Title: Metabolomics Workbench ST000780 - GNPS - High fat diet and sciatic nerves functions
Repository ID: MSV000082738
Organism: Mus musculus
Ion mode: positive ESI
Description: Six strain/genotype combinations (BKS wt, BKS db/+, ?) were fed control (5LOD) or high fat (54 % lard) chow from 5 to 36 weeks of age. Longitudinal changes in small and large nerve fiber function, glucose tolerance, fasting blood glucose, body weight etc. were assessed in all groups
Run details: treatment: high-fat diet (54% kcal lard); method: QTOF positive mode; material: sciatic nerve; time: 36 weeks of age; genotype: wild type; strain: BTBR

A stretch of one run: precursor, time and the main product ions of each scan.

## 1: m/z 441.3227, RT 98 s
Ion m/z,rel. int.
59.0625,34.86
89.0607,9.89
89.0726,2.83
121.0630,3.30
133.0853,15.55
165.0929,7.70
172.9392,7.88
177.1092,3.99
177.1155,5.98
195.0275,2.09
195.0393,2.09
209.1202,10.83
260.9595,4.84
291.2291,2.56
315.1685,13.29
315.1844,35.52
320.9722,8.05
364.2018,8.58
383.3065,23.46
383.3342,5.87
406.2309,12.07
441.3269,100.00

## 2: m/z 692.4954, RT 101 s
Ion m/z,rel. int.
133.0871,3.99
177.1121,2.43
184.0692,1.36
261.2161,2.37
293.1744,1.06
305.2485,3.19
305.2718,0.81
309.1966,1.09
459.2505,2.32
496.3381,1.03
497.3435,7.17
498.3476,5.94
518.3201,14.73
518.3606,1.06
528.3198,2.49
535.3029,2.50
577.5223,10.88
632.2533,2.92
675.4619,9.47
675.4775,3.02
690.2740,1.22
692.4954,100.00

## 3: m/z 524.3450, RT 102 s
Ion m/z,rel. int.
86.0983,2.33
124.9990,5.92
184.0729,100.00
185.0761,36.38
186.0771,24.87
195.0333,5.37
265.2473,2.69
339.2889,49.44
352.2825,2.99
419.2559,5.46
425.2357,2.79
506.2920,5.24
506.3513,7.97
507.2938,2.42

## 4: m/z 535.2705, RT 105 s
Ion m/z,rel. int.
59.0626,100.00
104.1065,10.79
105.1152,7.23
116.9635,19.05
162.9490,6.75
183.0391,7.15
195.0345,36.55
256.9727,8.47
414.9606,39.49
475.2143,24.97
476.2247,96.97

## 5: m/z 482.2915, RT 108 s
Ion m/z,rel. int.
283.1749,4.83
288.2892,5.40
339.2896,15.53
340.2943,13.17
341.2870,100.00
465.3738,3.02

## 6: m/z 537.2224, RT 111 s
Ion m/z,rel. int.
59.0632,1.18
146.8710,0.95
148.8878,0.93
195.0327,1.32
232.9840,10.08
319.1954,1.09
343.1941,44.63
417.1602,2.32
457.3696,0.94
477.1767,9.68
535.4891,1.82
537.2217,100.00

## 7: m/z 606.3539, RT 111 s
Ion m/z,rel. int.
103.0223,3.04
117.0725,2.27
147.0464,19.59
191.0730,6.82
195.0340,7.99
221.0847,4.17
235.0935,2.29
325.2182,2.70
326.2224,2.70
339.3039,2.89
389.2619,4.57
409.2254,14.07
457.1951,5.60
500.2406,3.01
502.2148,3.02
503.2044,5.20
518.2360,3.23
518.2563,4.00
546.1345,4.20
546.2561,22.99
571.3029,5.90
606.3505,100.00

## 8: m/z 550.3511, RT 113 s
Ion m/z,rel. int.
86.0958,1.15
119.0854,7.89
124.9991,2.38
133.0663,2.12
135.0791,1.34
149.0228,1.25
184.0727,55.57
207.0638,2.49
237.1650,4.21
283.0965,1.50
309.1297,2.13
341.1379,1.80
399.1783,12.57
413.2031,1.61
417.1625,1.99
533.2509,11.20
533.2849,17.02
550.3478,100.00

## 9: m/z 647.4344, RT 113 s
Ion m/z,rel. int.
195.0343,2.43
343.1942,100.00
344.1935,2.67
453.2916,3.07
587.2648,2.18
647.4295,70.36

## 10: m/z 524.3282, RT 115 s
Ion m/z,rel. int.
86.0982,4.48
104.1072,26.77
105.1105,6.46
125.0006,6.61
167.9810,4.30
184.0740,100.00
185.0763,43.75
186.0772,31.52
321.2116,6.16
339.2904,30.68
341.2990,10.03
404.1637,9.89
463.2203,44.92
465.2514,5.66
481.2364,4.77
506.3516,62.85
522.6836,9.24

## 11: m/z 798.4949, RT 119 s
Ion m/z,rel. int.
321.2121,2.22
457.2013,68.07
473.7268,2.02
475.2200,4.71
499.3940,2.76
518.2061,2.11
518.2552,75.05
518.3147,18.88
518.3522,3.52
544.3571,2.88
737.4316,4.20
737.4489,4.20
739.3837,3.36
739.4413,1.68
798.5062,100.00

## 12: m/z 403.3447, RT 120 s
Ion m/z,rel. int.
59.0622,5.86
100.1126,12.71
110.0701,6.00
123.1207,8.45
149.0233,10.85
181.0500,24.57
182.0557,22.28
209.0734,12.40
256.1229,6.10
256.1418,16.52
275.2722,23.18
291.0739,8.12
293.2829,23.93
311.1868,10.08
312.1885,47.97
343.1972,100.00
359.1819,18.65
367.3198,15.21
367.3330,5.48
385.3295,33.96
386.2523,8.73
386.3148,5.62

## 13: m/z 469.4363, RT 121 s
Ion m/z,rel. int.
59.0620,1.34
83.0881,6.84
89.0603,1.30
90.0591,1.56
100.1127,59.77
116.9669,10.00
133.0874,1.85
134.0897,1.59
134.9778,1.60
195.0351,46.09
283.1822,6.16
284.1829,2.01
319.2086,1.96
328.2882,5.64
328.3085,1.58
336.3266,2.18
349.1564,1.54
352.3162,4.64
410.3284,2.60
452.3637,2.14
469.4377,100.00

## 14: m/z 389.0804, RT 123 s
Ion m/z,rel. int.
116.9678,26.61
134.9782,3.55
195.0361,100.00
371.0556,18.73

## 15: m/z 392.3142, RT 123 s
Ion m/z,rel. int.
113.0600,5.43
149.0226,3.20
150.0222,2.97
150.0907,0.94
164.1035,2.29
195.1210,1.78
207.1533,2.57
220.1749,1.14
221.1729,1.71
250.1797,0.81
262.1783,39.26
262.2039,3.51
271.9438,4.00
276.1935,10.78
290.2051,0.87
339.2846,1.41
357.3053,2.89
374.3020,7.30
392.3135,100.00

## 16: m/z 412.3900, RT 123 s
Ion m/z,rel. int.
59.0624,94.97
100.1129,13.35
149.0232,2.95
217.0163,4.86
228.1903,2.03
232.9834,8.07
293.0049,14.56
324.3269,3.87
336.3288,3.45
352.0417,7.70
352.3201,3.02
354.3454,2.02
395.3894,2.13
412.3895,100.00

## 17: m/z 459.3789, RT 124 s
Ion m/z,rel. int.
59.0633,38.89
89.0760,2.71
195.0309,1.00
319.1856,1.71
338.9602,1.32
398.2444,2.86
401.0828,2.87
402.0769,1.92
442.3216,1.51
459.3774,100.00

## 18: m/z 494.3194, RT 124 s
Ion m/z,rel. int.
116.9677,12.31
184.0676,2.50
195.0354,100.00
282.2799,4.60
300.2979,2.80
477.3026,3.02
494.3120,13.44

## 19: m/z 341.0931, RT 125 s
Ion m/z,rel. int.
59.0640,5.12
77.0391,1.95
101.1126,3.35
146.0663,2.69
152.0677,5.48
153.0700,2.75
229.0399,13.45
247.0600,6.99
259.0673,10.74
265.0589,7.24
281.2435,8.39
282.2551,8.40
341.0976,100.00

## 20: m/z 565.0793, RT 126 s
Ion m/z,rel. int.
116.9666,4.39
195.0359,33.11
268.9481,3.53
311.0013,4.39
329.0148,13.99
353.0450,2.08
371.0543,100.00
473.2581,3.00
565.0812,9.33

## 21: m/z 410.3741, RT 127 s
Ion m/z,rel. int.
59.0625,52.73
115.0751,1.79
149.0224,17.69
167.0348,1.12
168.1793,1.29
261.1519,1.60
375.2342,1.20
393.2343,5.62
410.3732,100.00

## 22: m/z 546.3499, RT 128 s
Ion m/z,rel. int.
116.9671,16.82
134.9780,2.01
152.9887,2.37
195.0349,100.00
341.3482,2.84
399.2691,3.07
443.2489,3.64
466.4093,4.97
487.2595,3.39
529.3810,3.53
546.3453,36.47

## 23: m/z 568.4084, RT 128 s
Ion m/z,rel. int.
104.1065,2.76
184.0720,11.76
374.3055,4.95
492.3461,6.11
510.3557,100.00
568.4053,10.11

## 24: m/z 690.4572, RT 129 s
Ion m/z,rel. int.
219.1798,8.11
221.1144,3.39
259.1697,64.01
262.0857,6.65
323.1938,3.16
360.0453,3.03
367.1530,3.50
379.2481,3.55
527.2037,50.59
532.3620,4.21
543.2731,7.44
543.2997,19.59
561.3020,23.08
575.5212,3.28
599.3632,30.22
617.3673,30.20
630.3085,62.26
637.3986,9.79
637.4446,3.45
655.4120,11.68
655.4354,13.77
690.4559,100.00

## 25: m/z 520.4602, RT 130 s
Ion m/z,rel. int.
55.0560,0.92
83.0870,2.15
100.1130,18.69
133.0685,0.52
184.0740,4.72
239.1490,1.96
239.1654,0.69
283.1129,0.50
313.1229,6.43
369.1742,1.91
417.2289,0.81
447.1932,10.00
460.2564,0.64
477.2476,2.39
503.2541,22.38
503.2836,4.13
503.3158,0.56
508.3754,1.35
520.4549,100.00

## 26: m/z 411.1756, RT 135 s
Ion m/z,rel. int.
133.0641,6.95
149.0225,4.80
150.0286,2.24
217.0184,100.00
310.1713,11.02
351.2237,4.29
411.1768,6.32

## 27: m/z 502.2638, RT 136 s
Ion m/z,rel. int.
136.9326,1.02
161.9616,2.85
164.0116,1.27
359.2086,0.94
361.2760,3.24
379.2534,1.94
405.3788,2.01
441.2092,31.10
441.9775,3.40
443.2739,3.14
459.2163,7.12
459.2363,8.11
459.2532,1.07
485.3961,1.10
500.6602,1.11
502.2682,100.00

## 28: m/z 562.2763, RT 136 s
Ion m/z,rel. int.
161.9603,3.23
441.2091,100.00
442.2049,5.06
459.2157,13.32
501.1691,4.71
502.2605,99.85
531.2675,4.16

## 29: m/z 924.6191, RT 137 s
Ion m/z,rel. int.
195.1223,29.17
377.3267,58.59
394.3543,100.00
531.2721,4.93
924.6268,5.54

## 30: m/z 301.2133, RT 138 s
Ion m/z,rel. int.
56.0502,1.31
132.9321,1.26
180.9778,11.96
185.1429,1.19
188.9929,1.80
189.0113,1.20
198.9927,1.23
239.0122,0.68
241.0041,1.36
260.0625,1.41
265.2754,1.42
283.2785,10.88
284.2627,1.66
301.2112,100.00
